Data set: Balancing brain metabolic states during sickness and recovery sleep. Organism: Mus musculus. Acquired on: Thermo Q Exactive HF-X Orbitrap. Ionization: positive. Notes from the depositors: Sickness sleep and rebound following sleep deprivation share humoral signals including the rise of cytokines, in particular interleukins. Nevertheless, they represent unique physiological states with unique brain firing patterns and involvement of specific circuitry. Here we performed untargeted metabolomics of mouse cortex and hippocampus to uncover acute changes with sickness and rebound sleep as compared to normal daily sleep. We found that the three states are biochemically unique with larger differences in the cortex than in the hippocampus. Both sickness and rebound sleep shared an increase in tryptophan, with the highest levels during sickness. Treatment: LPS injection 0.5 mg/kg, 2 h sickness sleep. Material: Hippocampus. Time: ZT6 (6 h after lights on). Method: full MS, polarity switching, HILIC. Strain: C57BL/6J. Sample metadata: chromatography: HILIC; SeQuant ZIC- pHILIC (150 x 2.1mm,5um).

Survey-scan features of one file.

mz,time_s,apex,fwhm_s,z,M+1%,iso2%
158.0811,478,2.9e5,55,-,-,-
183.0862,479,2.5e6,8,-,-,-
246.1445,479,9.3e5,9,1,10,-
129.0545,479,5.9e5,10,-,-,-
378.1500,479,4.5e5,10,-,-,-
200.1126,480,5.1e5,11,-,-,-
104.0789,480,2.8e5,37,-,-,-
282.1192,481,6.1e6,11,1,10,-
130.1589,481,2.7e6,19,1,8,-
248.1125,481,1.3e6,10,1,9,-
150.0774,481,6.0e5,11,-,-,-
272.1335,481,5.1e5,10,-,-,-
358.1701,481,4.2e5,8,-,-,-
70.0651,481,3.6e5,10,-,-,-
86.0599,482,1.7e6,87,-,-,-
350.1009,482,7.6e5,11,-,-,-
277.0889,482,4.8e5,9,-,-,-
165.0756,482,3.5e5,15,-,-,-
219.0974,482,2.8e5,17,-,-,-
112.0755,483,3.7e5,15,-,-,-
170.0922,484,3.5e6,11,-,-,-
413.1757,484,2.9e6,10,1,17,-
256.0811,484,1.0e6,10,1,13,-
180.0864,484,7.3e5,11,-,-,-
146.9802,484,6.1e5,83,-,-,-
220.1903,484,4.1e5,15,-,-,-
179.0337,484,2.9e5,10,-,-,-
104.0615,484,2.7e5,30,-,-,-
348.0684,485,1.8e6,12,1,12,6
121.0283,485,1.4e6,10,-,-,-
641.2000,485,1.1e6,9,1,22,-
543.1819,485,9.0e5,11,1,19,-
197.0443,485,6.7e5,10,-,-,-
196.0603,485,3.5e5,10,-,-,-
250.0917,485,3.2e5,11,-,-,-
167.0337,485,3.1e5,9,-,-,-
77.5268,485,2.9e5,10,-,-,-
215.0545,485,2.7e5,9,-,-,-
322.1061,487,2.7e6,9,1,12,-
314.0839,487,1.3e6,10,1,12,-
212.0706,487,1.1e6,16,-,-,-
214.0705,487,4.5e5,12,-,-,-
151.0388,487,4.0e5,9,-,-,-
232.0811,487,3.5e5,11,-,-,-
414.0861,487,3.4e5,9,-,-,-
132.0654,488,5.0e5,9,-,-,-
395.1652,488,3.7e5,10,-,-,-
212.1113,488,3.5e5,8,-,-,-
261.1189,489,4.3e5,10,-,-,-
170.0922,490,5.1e6,8,-,-,-
124.0868,490,4.4e6,24,-,-,-
128.1068,490,4.1e6,5,-,-,-
125.0709,490,2.5e6,33,-,-,-
144.9820,490,1.4e6,80,-,-,-
423.1820,490,8.4e5,25,1,17,-
83.0602,490,8.4e5,54,-,-,-
176.1280,490,4.2e5,10,-,-,-
148.0603,491,6.4e5,36,-,-,-
212.1215,491,5.4e5,10,-,-,-
120.0654,492,1.7e6,6,-,-,-
176.0915,492,1.3e6,11,1,7,-
177.0391,493,1.2e6,3,-,-,-
362.1008,493,5.3e5,9,-,-,-
146.0446,493,3.1e5,34,-,-,-
385.1281,495,3.2e6,9,1,14,-
364.1165,495,1.6e6,18,1,17,-
406.1312,495,2.8e5,9,-,-,-
308.0905,496,3.0e6,28,-,-,-
90.0549,496,6.1e5,10,-,-,-
376.0160,496,3.5e5,7,-,-,-
104.0723,496,3.2e5,12,-,-,-
204.0866,496,3.1e5,17,-,-,-
210.0607,497,5.6e6,18,1,5,-
263.0733,497,4.8e6,9,1,8,-
176.9711,497,3.0e6,34,-,-,-
130.0498,497,2.9e6,36,-,-,-
174.0395,497,2.0e6,20,-,-,-
187.0599,497,1.6e6,11,1,10,-
134.0810,497,1.5e6,13,-,-,-
97.0283,497,1.2e6,11,-,-,-
193.9976,497,1.1e6,35,-,-,-
203.0547,497,6.0e5,17,-,-,-
240.1074,497,4.5e5,11,-,-,-
279.0471,497,4.4e5,9,-,-,-
111.0439,497,4.2e5,17,-,-,-
302.9943,497,4.0e5,8,-,-,-
156.0290,497,3.4e5,15,-,-,-
384.1492,497,2.9e5,13,-,-,-
380.9715,497,2.9e5,7,-,-,-
258.1177,498,3.0e6,11,1,10,-
212.1193,498,1.3e6,29,-,-,-
290.1340,498,1.2e6,9,1,12,-
223.0809,498,1.2e6,10,-,-,-
199.0210,498,1.2e6,7,-,-,-
298.0390,498,1.0e6,7,-,-,-
169.0494,498,9.1e5,11,-,-,-
255.0163,498,3.5e5,10,-,-,-
127.0388,498,3.2e5,16,-,-,-
104.0791,498,2.9e5,18,-,-,-
209.0766,498,2.8e5,26,-,-,-
194.0658,499,2.6e6,13,-,-,-
95.0127,499,1.5e6,12,-,-,-
361.0565,499,1.2e6,9,-,-,-
141.0181,499,1.1e6,12,-,-,-
198.9530,499,6.4e5,11,-,-,-
276.9981,499,4.3e5,7,-,-,-
85.0283,499,3.9e5,16,-,-,-
205.0705,499,3.6e5,12,-,-,-
378.0833,499,3.1e5,8,-,-,-
360.0602,499,3.0e5,8,-,-,-
138.0548,499,2.8e5,20,-,-,-
265.0848,500,3.6e6,9,1,11,-
86.0599,500,1.7e6,21,-,-,-
360.1492,500,1.6e6,9,1,13,-
574.0937,500,1.3e6,8,1,17,-
480.1146,500,8.4e5,7,1,20,-
168.0765,500,7.2e5,8,-,-,-
383.0383,500,7.0e5,8,-,-,-
233.1493,500,4.6e5,9,-,-,-
440.1196,500,4.1e5,7,-,-,-
346.1061,500,3.5e5,24,-,-,-
389.1035,500,3.5e5,10,-,-,-
120.0692,501,6.0e5,7,-,-,-
304.0829,501,5.1e5,7,-,-,-
120.0594,501,3.6e5,10,-,-,-
220.0813,501,3.6e5,7,-,-,-
166.0861,501,3.5e5,10,-,-,-
125.0644,501,3.4e5,9,-,-,-
116.1432,501,3.2e5,53,-,-,-
124.0869,502,4.4e6,20,-,-,-
148.0038,502,1.9e6,7,-,-,-
212.0994,502,1.4e6,32,-,-,-
212.1211,502,8.9e5,12,-,-,-
309.0938,502,4.4e5,17,-,-,-
280.1022,502,3.0e5,11,-,-,-
107.0653,503,4.9e6,9,-,-,-
245.0799,503,2.1e6,9,-,-,-
124.0726,503,2.0e6,9,-,-,-
296.0971,503,1.9e6,10,-,-,-
118.1225,503,1.8e6,12,1,9,-
84.0443,503,9.2e5,16,-,-,-
398.0325,503,6.1e5,6,-,-,-
203.1388,503,5.0e5,11,-,-,-
320.0904,503,4.4e5,9,-,-,-
250.0903,503,4.1e5,7,-,-,-
113.0232,503,3.5e5,11,-,-,-
365.1598,503,2.7e5,7,-,-,-
78.0671,505,2.1e6,9,-,-,-
212.1008,505,1.5e6,51,-,-,-
773.0759,505,8.5e5,7,-,-,-
129.0181,505,8.0e5,13,-,-,-
523.0467,505,7.9e5,6,-,-,-
620.1231,505,7.7e5,4,-,-,-
495.1086,505,7.5e5,6,-,-,-
178.0425,505,7.3e5,12,-,-,-
301.1075,505,4.4e5,7,-,-,-
301.9854,505,3.8e5,8,-,-,-
170.0922,506,6.1e6,18,1,8,-
120.0756,506,1.2e6,6,-,-,-
276.1914,506,9.6e5,9,-,-,-
351.1578,506,3.1e5,4,-,-,-
212.0889,507,1.4e6,30,-,-,-
124.9996,507,6.4e5,3,-,-,-
552.0825,507,4.4e5,6,-,-,-
247.1285,507,4.0e5,8,-,-,-
241.1292,508,4.6e6,9,1,9,-
126.0317,508,3.3e6,7,-,-,-
442.1274,508,1.5e6,7,-,-,-
265.0720,508,6.1e5,27,-,-,-
195.1226,508,5.0e5,8,-,-,-
86.0960,508,3.0e5,4,-,-,-
191.1024,509,5.2e6,8,-,-,-
688.5865,509,1.5e6,11,-,-,-
752.0931,509,1.1e6,12,-,-,-
174.0759,509,6.8e5,6,-,-,-
441.1311,509,4.4e5,3,-,-,-
124.9997,510,4.8e6,4,-,-,-
259.1066,510,3.8e6,7,-,-,-
768.1196,510,1.3e6,11,1,58,-
698.0985,510,7.7e5,6,-,-,-
502.0669,510,6.9e5,10,-,-,-
876.1082,511,2.4e6,11,1,43,27
98.9838,511,2.3e6,6,-,-,-
813.6009,511,1.2e6,12,1,51,-
126.0163,511,9.6e5,13,-,-,-
251.0282,511,8.8e5,8,-,-,-
697.0996,511,8.5e5,8,-,-,-
174.0871,512,1.8e6,10,-,-,-
518.0916,512,1.5e6,9,-,-,-
252.0358,512,1.5e6,8,-,-,-
394.0752,512,8.5e5,7,-,-,-
361.0867,514,4.9e6,10,-,-,-
258.0972,514,4.3e6,11,-,-,-
108.0112,514,4.1e6,13,-,-,-
258.0851,514,3.1e6,6,-,-,-
258.1246,514,3.0e6,9,-,-,-
751.0936,514,2.7e6,14,-,-,-
86.0962,514,1.7e6,7,-,-,-
503.0607,514,1.7e6,10,-,-,-
233.1130,514,1.5e6,11,-,-,-
